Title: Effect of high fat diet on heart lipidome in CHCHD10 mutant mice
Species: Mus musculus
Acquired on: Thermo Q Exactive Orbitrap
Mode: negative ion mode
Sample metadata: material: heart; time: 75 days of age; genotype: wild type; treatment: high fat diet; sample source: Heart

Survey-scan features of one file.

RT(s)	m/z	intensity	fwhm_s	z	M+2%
447	696.3058	4.3e4	11	-	-
447	841.3164	3.6e4	11	-	-
447	820.6085	3.5e4	6	-	-
447	551.3115	3.3e4	7	-	-
448	620.3341	4.8e5	9	-	-
448	766.3081	1.4e5	11	1	-
448	716.2920	1.3e5	9	1	40
448	756.3084	9.1e4	12	-	-
448	789.3136	7.7e4	12	1	-
448	788.2993	7.7e4	12	-	-
448	382.2214	6.7e4	7	-	-
448	711.2987	5.7e4	11	-	-
448	738.2758	5.4e4	11	1	-
448	755.2973	5.3e4	9	-	-
448	709.4414	5.2e4	11	-	-
448	850.2683	4.8e4	9	-	-
448	784.2806	4.3e4	7	-	-
448	750.3293	3.9e4	9	-	-
448	773.2976	3.6e4	11	-	-
448	715.3108	3.5e4	8	-	-
448	1211.6827	3.4e4	7	1	-
448	497.3479	3.4e4	6	-	-
449	653.3414	3.5e5	11	1	11
449	1159.7134	3.1e5	7	1	18
449	698.3203	2.6e5	8	1	-
449	626.3209	2.4e5	11	1	30
449	772.3244	2.3e5	11	1	-
449	688.3210	2.2e5	9	-	-
449	720.3115	1.7e5	9	-	-
449	1108.7157	1.5e5	8	1	20
449	1227.6998	1.3e5	8	1	29
449	713.2846	1.1e5	9	1	-
449	834.2956	9.5e4	9	-	-
449	1176.7012	7.6e4	8	1	-
449	1143.6965	6.7e4	7	1	-
449	1244.6905	6.3e4	8	1	-
449	781.2740	6.2e4	11	1	-
449	682.3423	5.9e4	11	-	-
449	834.5317	5.6e4	11	-	-
449	1081.6974	5.3e4	8	1	-
